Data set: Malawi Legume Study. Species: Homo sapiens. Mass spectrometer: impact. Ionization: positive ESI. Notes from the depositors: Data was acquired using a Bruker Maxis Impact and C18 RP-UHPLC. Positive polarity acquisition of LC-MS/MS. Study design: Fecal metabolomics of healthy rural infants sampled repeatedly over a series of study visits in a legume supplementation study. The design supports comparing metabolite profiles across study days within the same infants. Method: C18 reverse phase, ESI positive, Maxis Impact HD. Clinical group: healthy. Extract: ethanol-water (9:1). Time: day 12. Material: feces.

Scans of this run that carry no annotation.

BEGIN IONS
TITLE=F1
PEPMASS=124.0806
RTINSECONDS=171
102.9716 999
107.0596 629
END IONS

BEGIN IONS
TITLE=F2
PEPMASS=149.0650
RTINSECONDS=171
105.0334 999
120.0188 103
121.0681 180
130.0114 206
130.0665 322
140.9494 109
END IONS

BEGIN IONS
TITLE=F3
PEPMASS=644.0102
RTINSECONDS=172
175.0477 48
307.8932 48
493.0578 48
563.9385 63
582.0054 50
602.0214 167
640.9820 66
641.0156 141
641.4969 101
644.0092 999
END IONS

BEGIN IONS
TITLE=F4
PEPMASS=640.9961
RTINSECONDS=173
175.0379 761
207.0447 442
207.0676 999
212.1296 311
229.9102 237
291.0491 246
357.2408 246
398.1040 237
553.8868 254
602.0156 254
END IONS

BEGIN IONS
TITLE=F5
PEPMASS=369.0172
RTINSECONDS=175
120.9773 471
223.2406 382
261.0402 427
269.0609 370
297.9969 606
317.0538 618
337.1824 483
342.3280 415
349.0029 999
353.9657 427
END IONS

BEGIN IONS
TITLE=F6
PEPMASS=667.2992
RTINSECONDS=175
202.0869 113
286.9360 103
330.3965 120
346.0257 123
433.9925 117
477.9790 117
510.2277 150
558.0202 107
621.9841 250
622.0350 999
END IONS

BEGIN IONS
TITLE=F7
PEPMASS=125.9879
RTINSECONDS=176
81.0292 67
81.0692 58
84.9597 999
85.0453 86
102.9700 233
108.0427 74
118.0088 70
END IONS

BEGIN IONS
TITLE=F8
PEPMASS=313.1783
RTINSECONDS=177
105.0319 303
148.9907 87
149.0309 96
149.0571 999
154.0866 232
181.0886 101
230.0127 82
276.2008 120
291.0555 82
307.0307 82
END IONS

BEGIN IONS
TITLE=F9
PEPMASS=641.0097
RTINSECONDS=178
168.0026 187
216.1314 157
337.1016 295
453.3685 187
493.9154 167
515.0602 167
549.5792 157
602.0361 369
603.0410 315
641.0060 999
END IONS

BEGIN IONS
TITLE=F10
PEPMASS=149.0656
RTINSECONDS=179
91.0528 562
99.0019 541
105.0318 541
106.0428 666
122.0168 583
122.0790 624
126.0116 437
135.1636 999
146.9913 708
END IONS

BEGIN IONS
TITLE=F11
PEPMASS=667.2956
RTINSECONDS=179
337.1123 216
338.1216 180
459.1951 176
510.2230 396
511.2278 163
539.4914 176
622.0270 999
633.2675 153
647.2769 156
667.2968 646
END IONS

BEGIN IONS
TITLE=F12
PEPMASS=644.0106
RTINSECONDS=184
208.0742 29
357.8051 32
397.0831 30
602.0205 122
603.0093 34
641.0057 222
641.3246 28
641.5168 39
641.9876 30
644.0085 999
END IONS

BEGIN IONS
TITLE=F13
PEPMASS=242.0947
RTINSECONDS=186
102.9711 72
137.0580 312
168.0692 72
179.0054 82
193.0383 86
197.0121 162
212.8017 94
221.0243 100
229.0816 94
242.0949 999
END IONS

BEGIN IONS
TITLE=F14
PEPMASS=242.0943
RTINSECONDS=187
122.0429 129
124.0801 88
130.0609 104
137.0606 274
160.9874 167
180.0048 82
197.0145 107
211.0282 153
214.0736 99
242.0949 999
END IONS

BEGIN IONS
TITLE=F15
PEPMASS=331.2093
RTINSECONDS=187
149.0599 676
169.0044 41
173.0910 40
185.1409 49
214.1201 44
219.0394 47
258.1500 43
313.2518 43
329.1901 180
331.2089 999
END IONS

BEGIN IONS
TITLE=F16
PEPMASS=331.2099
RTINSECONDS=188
105.0352 21
149.0599 425
150.0622 58
249.0753 30
285.1051 26
289.9532 22
313.1826 23
329.1570 22
329.1935 86
331.2104 999
END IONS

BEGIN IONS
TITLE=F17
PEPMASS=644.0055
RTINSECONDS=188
206.1095 50
236.0481 52
285.1066 48
296.1245 59
527.6709 47
602.0186 199
640.9896 48
641.4974 52
642.2982 67
644.0129 999
END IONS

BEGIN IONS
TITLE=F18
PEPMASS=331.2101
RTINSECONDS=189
140.1138 21
149.0598 376
231.0908 22
249.0330 22
251.0913 21
259.1200 24
263.0732 25
293.3438 32
329.1898 128
331.2104 999
END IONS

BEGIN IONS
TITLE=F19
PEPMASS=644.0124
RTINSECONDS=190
205.0516 31
309.3500 31
320.9419 33
435.4120 38
490.4749 33
576.0233 34
602.0233 61
641.0027 143
641.5096 67
644.0112 999
END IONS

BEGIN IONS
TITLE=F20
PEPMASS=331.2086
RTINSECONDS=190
129.9811 27
149.0588 405
150.0659 36
241.0279 27
248.0858 25
258.0626 25
274.9672 24
300.0040 26
329.1918 51
331.2091 999
END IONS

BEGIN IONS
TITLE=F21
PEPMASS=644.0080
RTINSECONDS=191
151.0410 78
185.9602 57
480.5606 61
517.9994 57
601.9985 63
602.0591 57
604.0378 61
640.9984 141
641.5002 120
644.0067 999
END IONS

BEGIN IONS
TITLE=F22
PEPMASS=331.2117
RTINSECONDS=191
149.0608 836
150.0598 103
157.0538 85
165.1140 78
179.0872 85
197.0181 76
198.0721 80
315.1372 78
329.1970 107
331.2097 999
END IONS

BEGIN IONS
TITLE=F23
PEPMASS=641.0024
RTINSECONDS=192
170.9793 610
181.0414 830
182.0580 610
207.0413 626
207.0678 796
301.1131 728
440.4252 745
487.5473 813
602.0128 999
641.0073 863
END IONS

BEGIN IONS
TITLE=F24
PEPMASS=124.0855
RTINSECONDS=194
83.0571 41
84.9583 116
101.0702 77
110.0105 67
124.0878 999
END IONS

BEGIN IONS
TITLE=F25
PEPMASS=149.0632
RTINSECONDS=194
85.0550 112
88.0783 68
88.9523 68
105.0338 292
121.0882 56
121.9659 65
122.0100 50
130.0619 50
149.0603 999
END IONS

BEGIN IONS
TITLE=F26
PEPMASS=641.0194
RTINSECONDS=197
176.0424 353
263.1257 300
265.1578 300
316.0832 336
436.4946 300
506.8723 353
555.0454 300
569.5717 336
599.5908 309
602.0190 999
END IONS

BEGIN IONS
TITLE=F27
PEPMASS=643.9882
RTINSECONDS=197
222.1128 358
285.1630 347
528.5593 421
562.2165 389
602.0256 999
621.9803 337
640.8846 578
641.0108 820
641.5106 547
642.0180 621
END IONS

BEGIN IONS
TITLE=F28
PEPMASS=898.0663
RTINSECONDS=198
190.0612 97
277.0155 102
277.0468 999
278.0457 139
345.0135 95
622.0174 92
644.0007 321
645.0028 95
647.2141 126
818.0739 100
END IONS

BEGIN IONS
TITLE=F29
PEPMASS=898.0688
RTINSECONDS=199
201.0619 76
277.0505 999
278.0580 127
279.0918 74
295.0376 81
312.1654 76
534.0078 104
571.5112 90
622.0563 83
644.0086 305
END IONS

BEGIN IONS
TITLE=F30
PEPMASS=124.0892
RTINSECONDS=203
116.9292 54
124.0857 999
END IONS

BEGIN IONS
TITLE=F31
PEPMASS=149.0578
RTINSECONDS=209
88.9557 71
105.0333 176
106.0339 71
106.1366 77
116.8547 125
122.0183 148
124.0345 91
130.0135 71
132.0033 97
149.0614 999
END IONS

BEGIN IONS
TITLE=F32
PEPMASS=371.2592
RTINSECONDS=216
197.1348 500
229.1621 436
230.1652 457
247.9358 883
329.9664 383
348.6827 436
349.0056 999
353.2437 649
353.9762 436
360.0124 425
END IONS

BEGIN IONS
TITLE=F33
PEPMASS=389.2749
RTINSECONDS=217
143.0927 175
157.1025 175
243.1360 185
348.7810 180
353.2486 483
354.2517 244
371.1656 161
371.2579 473
387.1341 195
387.2350 999
END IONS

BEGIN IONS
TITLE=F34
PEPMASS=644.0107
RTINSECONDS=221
252.9500 32
262.0170 32
364.0786 33
487.9980 34
602.0355 89
611.4589 41
641.0035 157
641.4996 65
641.9943 45
644.0110 999
END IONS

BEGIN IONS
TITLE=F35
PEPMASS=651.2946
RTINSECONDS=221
155.0714 79
202.1146 77
308.1024 74
335.0916 82
337.1046 999
338.1089 223
339.1094 77
527.4084 79
649.3456 139
651.2983 107
END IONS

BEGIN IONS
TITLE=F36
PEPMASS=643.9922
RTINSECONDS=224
118.9788 368
166.0867 408
254.9269 381
319.0166 355
332.9583 447
476.1897 447
504.2057 552
550.1909 381
640.9720 500
641.0090 999
END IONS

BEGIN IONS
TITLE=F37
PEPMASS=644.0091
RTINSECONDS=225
268.0654 50
280.0890 56
466.1529 48
537.9985 56
602.0313 51
602.0690 51
641.0004 163
641.3554 51
641.4189 51
644.0118 999
END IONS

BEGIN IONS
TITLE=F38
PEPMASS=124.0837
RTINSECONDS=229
84.9574 100
90.9511 53
116.8871 68
121.9524 112
124.0876 999
END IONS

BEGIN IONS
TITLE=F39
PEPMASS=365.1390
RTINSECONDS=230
133.0796 75
149.0560 69
207.1082 105
222.9714 72
225.0010 100
263.0734 69
284.9445 89
321.1920 78
338.8971 83
365.1384 999
END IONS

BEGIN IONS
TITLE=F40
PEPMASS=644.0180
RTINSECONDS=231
271.0300 29
334.1712 32
394.8538 28
517.1679 32
536.9730 28
602.0186 56
614.2464 27
641.0029 136
641.4781 41
644.0126 999
END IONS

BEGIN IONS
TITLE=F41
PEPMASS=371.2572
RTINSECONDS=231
309.9554 255
338.7296 250
348.0067 333
348.7413 299
349.0020 999
350.0469 240
353.2466 646
358.0104 240
369.2676 284
371.2623 627
END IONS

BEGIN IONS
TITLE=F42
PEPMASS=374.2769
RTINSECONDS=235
131.0836 43
145.1035 49
159.1171 82
213.1635 104
241.1938 41
245.1541 60
355.2637 999
356.2650 322
357.2697 50
374.2815 74
END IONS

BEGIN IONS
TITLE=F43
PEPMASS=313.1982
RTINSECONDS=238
105.0384 81
147.0807 76
147.1192 88
149.0587 999
211.1552 76
213.0213 88
272.0248 83
275.0398 86
296.0523 81
313.1979 199
END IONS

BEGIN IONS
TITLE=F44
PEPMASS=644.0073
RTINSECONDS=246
190.9837 44
259.9888 65
319.1005 47
392.2421 54
522.9109 44
536.1089 48
543.2828 47
601.0539 55
641.9911 69
644.0107 999
END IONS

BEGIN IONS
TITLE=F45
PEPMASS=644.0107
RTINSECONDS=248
204.9742 59
267.1174 59
290.0984 61
310.1071 58
519.9872 65
539.2281 66
558.0850 58
602.0214 112
640.9997 70
644.0074 999
END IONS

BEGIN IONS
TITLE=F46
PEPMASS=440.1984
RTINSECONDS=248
115.0779 125
117.0347 225
145.0258 118
149.0579 97
177.0555 999
237.1919 118
293.1328 104
300.9590 111
308.0681 222
418.6958 104
END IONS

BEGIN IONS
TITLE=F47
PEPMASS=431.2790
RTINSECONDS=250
163.0051 141
179.0194 90
265.1088 84
266.1103 150
286.3415 99
340.0029 129
366.9660 93
375.2285 93
398.9953 96
431.2777 999
END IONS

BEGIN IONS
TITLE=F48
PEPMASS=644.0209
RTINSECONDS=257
147.0417 455
250.0703 506
278.9792 417
321.0070 367
337.1989 392
421.9044 443
424.1209 518
542.2452 379
641.0071 999
641.5092 430
END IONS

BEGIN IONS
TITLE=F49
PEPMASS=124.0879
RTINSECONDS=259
107.0569 57
124.0875 999
END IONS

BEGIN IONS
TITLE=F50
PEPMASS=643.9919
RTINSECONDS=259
145.0271 533
160.9206 500
316.0681 533
371.8762 500
382.8875 533
483.7177 649
500.3363 483
602.0341 999
640.9990 583
641.3337 583
END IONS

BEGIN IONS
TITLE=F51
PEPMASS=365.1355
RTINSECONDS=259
86.0972 84
98.0986 93
173.0185 93
184.9714 93
249.1491 74
250.9404 87
334.0124 96
340.9949 87
344.0168 215
365.1371 999
END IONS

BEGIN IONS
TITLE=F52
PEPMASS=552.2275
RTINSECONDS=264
201.1700 140
395.2279 172
413.2304 265
414.2448 347
431.2558 195
511.2070 224
512.2064 143
527.0700 128
529.2101 999
530.2089 265
END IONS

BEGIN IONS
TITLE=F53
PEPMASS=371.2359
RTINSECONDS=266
145.0973 217
161.1320 241
225.9198 305
247.9295 280
318.0105 409
350.0244 305
351.1716 217
355.2603 817
358.0091 399
371.2397 999
END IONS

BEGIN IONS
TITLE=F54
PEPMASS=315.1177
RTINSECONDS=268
95.0819 110
101.0601 94
105.0341 348
112.1200 94
149.0585 999
150.0641 401
153.1020 114
178.0256 134
222.9592 124
293.0857 107
END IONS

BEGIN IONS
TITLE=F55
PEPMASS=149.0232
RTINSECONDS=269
105.0318 433
126.0476 632
130.0907 433
149.0233 999
END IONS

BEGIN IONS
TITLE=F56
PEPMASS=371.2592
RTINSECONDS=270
147.1141 514
215.1811 485
247.9337 466
307.9941 592
338.9977 912
349.0046 514
353.2470 621
354.2454 369
355.2569 999
358.0053 349
END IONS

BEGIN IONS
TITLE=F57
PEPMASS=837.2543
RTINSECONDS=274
343.8687 76
355.2686 318
373.2677 189
426.3183 70
428.3410 72
431.2760 999
432.2773 265
699.0808 70
817.5616 84
837.2614 352
END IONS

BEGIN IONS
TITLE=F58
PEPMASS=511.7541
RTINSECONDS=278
109.1048 69
279.0361 179
383.0863 89
481.0759 94
491.2443 106
500.2448 999
500.5872 62
500.7480 588
501.2569 101
502.2570 108
END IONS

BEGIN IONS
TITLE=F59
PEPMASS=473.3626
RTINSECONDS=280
80.9448 451
135.1155 699
137.1357 469
175.1526 725
235.1701 469
275.1685 451
419.3304 486
437.3378 787
467.2667 521
473.3688 999
END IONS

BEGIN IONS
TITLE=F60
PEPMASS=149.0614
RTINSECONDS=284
95.0500 74
105.0324 175
113.0236 81
122.0720 70
137.0426 52
149.0608 999
END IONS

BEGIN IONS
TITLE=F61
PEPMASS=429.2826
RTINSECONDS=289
131.0854 97
189.1038 97
289.0807 79
357.3807 82
370.1142 97
372.1797 88
413.3053 160
414.3112 121
415.9651 82
429.2784 999
END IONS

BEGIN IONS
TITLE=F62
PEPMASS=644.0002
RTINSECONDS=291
99.9867 268
123.0789 309
232.9871 350
267.9266 258
314.1734 340
329.9509 340
347.1214 278
391.9634 258
521.7992 288
641.0095 999
END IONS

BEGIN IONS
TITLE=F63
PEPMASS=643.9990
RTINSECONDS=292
154.0310 877
213.9964 731
303.1585 731
326.1828 828
331.0439 902
557.5281 780
567.1496 707
602.0090 999
604.9830 780
617.3282 805
END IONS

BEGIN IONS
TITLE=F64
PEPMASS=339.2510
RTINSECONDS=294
337.1074 143
339.2518 999
END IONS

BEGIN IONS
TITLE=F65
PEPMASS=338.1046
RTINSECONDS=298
160.9542 68
163.0390 77
196.1272 57
200.1539 57
200.9660 83
209.9301 89
251.2541 86
260.0497 62
303.1909 65
338.1089 999
END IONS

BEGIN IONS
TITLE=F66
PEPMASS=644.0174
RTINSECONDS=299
162.0846 90
261.1166 88
311.0965 71
315.7166 66
318.9110 66
463.2986 69
542.0060 107
572.5970 83
591.2670 66
644.0139 999
END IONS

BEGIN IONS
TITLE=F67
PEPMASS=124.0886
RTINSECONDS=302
95.0496 44
124.0865 999
END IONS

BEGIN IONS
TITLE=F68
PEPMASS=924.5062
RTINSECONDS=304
127.0389 162
141.0193 165
145.0474 252
203.1804 200
205.1593 159
423.3639 999
424.3690 440
567.4124 501
568.4064 180
922.0074 394
END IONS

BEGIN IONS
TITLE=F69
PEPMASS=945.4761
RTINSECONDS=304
119.0109 101
269.0610 72
281.0638 104
298.1474 77
361.0778 205
523.5871 93
811.4775 72
875.4553 99
928.1165 69
945.4821 999
END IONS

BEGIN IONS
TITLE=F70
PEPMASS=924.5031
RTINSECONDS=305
127.0381 166
141.0190 316
145.0487 568
405.3475 150
406.3509 209
423.3608 999
424.3627 222
567.4048 519
922.0103 608
924.5126 145
END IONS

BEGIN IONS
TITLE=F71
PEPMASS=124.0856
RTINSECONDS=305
83.0530 32
108.9576 64
124.0870 999
END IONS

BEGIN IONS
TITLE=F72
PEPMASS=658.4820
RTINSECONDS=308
115.0721 81
117.0894 999
175.0926 92
175.1324 611
233.1730 305
290.7460 65
291.2166 196
311.0475 65
337.1068 77
658.4839 72
END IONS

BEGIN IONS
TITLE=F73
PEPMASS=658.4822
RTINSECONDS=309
117.0911 999
118.0917 135
175.1344 557
217.1760 122
233.1717 285
291.2150 230
299.1090 128
305.9906 135
337.1017 125
485.2802 99
END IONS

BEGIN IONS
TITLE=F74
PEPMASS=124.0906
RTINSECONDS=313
122.9624 32
123.0923 82
123.1155 36
124.0175 35
124.0394 85
124.0871 999
END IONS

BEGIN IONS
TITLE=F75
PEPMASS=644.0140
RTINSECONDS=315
239.0848 82
250.0829 92
478.2129 73
507.8306 79
557.1594 98
604.9440 86
605.0594 107
622.1938 76
628.0159 107
644.0131 999
END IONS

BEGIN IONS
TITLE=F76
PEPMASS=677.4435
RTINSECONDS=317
325.0971 133
365.1322 152
490.2611 101
553.0207 92
553.1868 92
566.9899 162
623.1025 101
639.2717 130
657.4783 105
677.4405 999
END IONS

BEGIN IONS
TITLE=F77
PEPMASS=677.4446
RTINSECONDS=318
126.0237 83
237.9970 80
299.1847 89
337.1042 107
365.1370 122
423.3692 83
441.9969 89
457.1415 104
607.0433 83
677.4407 999
END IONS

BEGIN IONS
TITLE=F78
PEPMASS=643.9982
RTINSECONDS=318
90.9746 682
217.0068 657
249.0270 999
374.2816 657
417.2608 682
427.5249 682
482.9556 828
491.1568 779
545.5788 706
600.9745 755
END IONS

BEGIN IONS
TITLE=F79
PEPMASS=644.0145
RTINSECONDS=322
93.0686 68
147.1194 61
203.1219 70
237.1115 70
421.1648 61
490.8871 80
581.1599 129
582.2882 66
603.0219 70
644.0103 999
END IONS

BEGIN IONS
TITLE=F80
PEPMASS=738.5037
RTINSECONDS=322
115.0427 73
234.1846 68
280.1324 68
370.9393 70
423.2181 73
438.3954 75
511.0063 80
546.1348 92
639.4327 68
738.5082 999
END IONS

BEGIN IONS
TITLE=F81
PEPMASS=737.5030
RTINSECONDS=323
117.0934 22
133.0715 19
179.0668 22
184.0749 29
335.0093 28
356.0290 33
522.2643 23
621.0413 20
702.1874 20
737.5007 999
END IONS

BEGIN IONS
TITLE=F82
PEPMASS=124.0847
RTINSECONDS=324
116.9699 32
124.0861 999
END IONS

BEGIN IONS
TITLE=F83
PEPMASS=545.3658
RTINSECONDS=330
151.0718 74
196.9591 99
290.9319 78
303.9296 81
307.9135 74
320.0833 84
419.1152 81
523.0187 74
543.3564 102
545.3657 999
END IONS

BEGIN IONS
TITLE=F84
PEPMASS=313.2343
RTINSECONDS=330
100.0807 61
123.0872 59
147.1199 83
149.0264 49
149.0579 938
187.1156 61
257.1127 54
294.1112 46
296.1718 46
313.2345 999
END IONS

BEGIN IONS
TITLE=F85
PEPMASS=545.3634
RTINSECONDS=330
162.1132 119
166.1015 81
246.9188 89
363.1649 83
464.1265 83
473.5119 81
475.5113 81
487.1420 104
543.3630 89
545.3665 999
END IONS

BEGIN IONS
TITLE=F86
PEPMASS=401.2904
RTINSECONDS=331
171.1137 78
178.0248 69
202.1776 73
220.0318 71
270.9354 69
277.0463 71
332.9378 130
383.3259 90
399.3047 76
401.2874 999
END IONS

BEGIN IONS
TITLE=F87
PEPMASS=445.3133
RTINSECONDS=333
148.0320 101
262.0078 98
284.1799 80
403.2310 77
431.0643 101
437.2011 89
442.9771 129
443.2621 114
443.3645 126
445.3115 999
END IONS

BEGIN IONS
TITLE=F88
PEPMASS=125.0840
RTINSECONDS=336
84.9592 533
125.0802 999
END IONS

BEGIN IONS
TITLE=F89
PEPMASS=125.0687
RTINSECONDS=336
84.9602 999
102.9698 133
107.0630 200
END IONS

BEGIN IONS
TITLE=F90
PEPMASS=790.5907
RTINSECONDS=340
117.0913 520
128.0229 250
168.0332 196
184.0732 283
311.1949 223
391.9944 189
454.0409 203
505.3477 263
774.5499 203
790.5810 999
END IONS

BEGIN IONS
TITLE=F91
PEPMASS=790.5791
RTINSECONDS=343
117.0899 349
168.0376 845
212.0253 276
257.1396 260
357.2206 235
644.0196 455
704.7028 244
774.5573 268
787.1144 235
790.5886 999
END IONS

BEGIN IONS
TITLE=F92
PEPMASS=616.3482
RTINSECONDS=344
245.9347 999
246.9205 952
274.9336 625
287.9472 912
290.9293 628
329.9586 607
475.9915 643
540.0104 974
558.0206 745
616.3567 698
END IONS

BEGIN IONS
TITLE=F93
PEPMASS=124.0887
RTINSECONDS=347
83.0596 135
124.0865 999
END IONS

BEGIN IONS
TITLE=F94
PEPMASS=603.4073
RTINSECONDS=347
83.0852 65
155.0608 82
165.0900 73
299.2675 75
313.2757 107
341.3080 582
404.6582 99
503.3394 68
583.3220 126
603.4144 999
END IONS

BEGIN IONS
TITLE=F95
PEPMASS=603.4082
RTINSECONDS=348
142.9401 89
341.3072 621
342.3111 226
395.9127 80
516.8003 77
522.1494 89
539.2679 83
583.3252 163
599.0533 83
603.4084 999
END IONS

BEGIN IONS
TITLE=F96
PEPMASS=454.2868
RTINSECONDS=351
155.0901 86
223.1210 91
224.0684 75
282.2794 139
294.2126 91
311.0677 72
313.2758 999
314.2836 201
436.2701 88
452.3285 110
END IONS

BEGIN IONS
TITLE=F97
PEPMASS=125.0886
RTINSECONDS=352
81.0341 158
83.0618 999
84.0558 237
84.9519 247
END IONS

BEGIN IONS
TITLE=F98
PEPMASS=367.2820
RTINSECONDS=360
133.0975 86
155.1804 82
158.9284 89
264.1699 92
306.1810 92
324.6725 92
325.2067 96
338.1844 103
365.1356 547
367.2858 999
END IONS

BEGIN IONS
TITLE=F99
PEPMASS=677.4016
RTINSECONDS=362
164.9246 66
231.9453 68
248.1104 71
258.9217 64
365.1375 213
483.9130 64
518.3073 90
538.5236 149
577.2015 68
677.4058 999
END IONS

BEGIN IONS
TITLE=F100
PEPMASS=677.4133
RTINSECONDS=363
80.9465 92
226.1221 104
337.1088 248
365.1414 236
536.5300 131
573.3578 116
631.3898 295
643.6660 101
674.7083 101
677.4046 999
END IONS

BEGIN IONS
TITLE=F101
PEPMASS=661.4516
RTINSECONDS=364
213.0750 85
346.9726 88
427.0129 76
475.2736 85
498.2525 76
522.5092 76
557.2566 85
589.0577 91
619.4174 98
661.4555 999
END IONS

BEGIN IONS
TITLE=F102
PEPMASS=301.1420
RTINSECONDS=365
107.0828 35
153.0550 39
225.1341 41
231.9501 49
233.0830 32
235.0153 45
249.0063 36
270.2770 52
282.2811 115
301.1440 999
END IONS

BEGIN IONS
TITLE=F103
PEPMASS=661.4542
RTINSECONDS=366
124.0834 115
149.0953 115
305.0091 118
348.1076 82
479.2245 85
493.7282 106
504.4272 121
522.5272 153
659.4655 133
661.4467 999
END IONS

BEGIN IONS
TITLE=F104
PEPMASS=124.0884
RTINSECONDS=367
83.0590 35
84.0456 22
124.0862 999
END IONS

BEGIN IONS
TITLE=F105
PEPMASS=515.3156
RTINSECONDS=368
104.1077 205
165.0320 105
268.1050 79
289.9679 82
310.9552 100
339.7848 108
417.6509 100
513.1943 97
513.2993 190
515.3193 999
END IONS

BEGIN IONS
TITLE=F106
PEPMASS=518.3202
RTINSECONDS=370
86.0938 138
104.1074 370
162.1161 150
459.2545 324
460.2473 174
497.5432 85
505.0582 94
515.3246 256
516.3213 165
518.3165 999
END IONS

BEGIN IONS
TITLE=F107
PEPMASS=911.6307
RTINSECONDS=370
215.1438 68
271.1243 59
271.1390 87
288.9503 92
423.7770 80
459.2403 71
500.3200 66
509.9698 59
852.7667 68
911.6281 999
END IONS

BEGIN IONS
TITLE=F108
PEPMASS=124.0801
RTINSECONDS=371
108.0515 756
108.0856 999
END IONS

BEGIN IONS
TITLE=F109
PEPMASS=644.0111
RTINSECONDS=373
158.9138 87
168.0347 87
184.0743 93
195.0944 96
277.0056 99
313.0431 102
341.3011 143
432.9748 87
465.2576 93
644.0111 999
END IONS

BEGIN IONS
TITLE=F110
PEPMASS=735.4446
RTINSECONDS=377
161.0029 88
179.1355 105
274.1024 86
449.2105 88
603.3848 105
606.4999 138
689.4615 149
731.5137 102
732.4982 94
735.4484 999
END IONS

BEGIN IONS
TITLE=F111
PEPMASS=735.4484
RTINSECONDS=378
413.7146 98
432.2834 95
470.3351 105
531.3148 122
540.9083 105
638.4084 105
690.4294 139
732.4298 173
732.5542 250
735.4551 999
END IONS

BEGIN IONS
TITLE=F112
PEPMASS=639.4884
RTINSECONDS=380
321.2124 249
337.1076 141
339.2212 999
340.2230 226
341.2263 80
357.2308 958
358.2340 197
375.2420 479
376.2444 111
639.4868 978
END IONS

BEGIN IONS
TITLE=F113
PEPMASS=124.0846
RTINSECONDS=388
82.0467 21
107.0568 44
124.0869 999
END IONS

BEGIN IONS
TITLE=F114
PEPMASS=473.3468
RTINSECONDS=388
100.8896 78
211.1014 86
223.0972 78
232.1321 78
251.0454 73
275.1248 89
288.9657 78
438.3399 76
441.3796 139
473.3471 999
END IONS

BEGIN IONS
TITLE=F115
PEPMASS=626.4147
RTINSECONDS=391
168.0379 82
243.9435 39
247.9378 38
287.9484 36
289.9442 44
393.9751 52
541.0065 106
622.0308 44
623.0324 999
624.0359 308
END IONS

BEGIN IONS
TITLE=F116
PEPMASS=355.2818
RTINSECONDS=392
77.0068 72
80.0218 83
80.9429 66
83.0823 105
132.1036 69
161.0152 91
186.1097 88
189.1681 69
266.2828 69
355.2800 999
END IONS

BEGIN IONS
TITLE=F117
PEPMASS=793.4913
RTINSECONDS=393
85.0272 110
88.0458 95
151.0456 95
184.0734 143
261.1711 98
337.1016 809
355.2032 125
646.1406 101
664.9248 101
793.4969 999
END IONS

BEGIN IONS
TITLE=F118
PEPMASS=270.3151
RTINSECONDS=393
104.9986 57
126.0299 65
167.0619 65
168.0338 71
181.0869 142
183.1270 84
230.1448 93
252.1109 76
254.1328 87
270.3125 999
END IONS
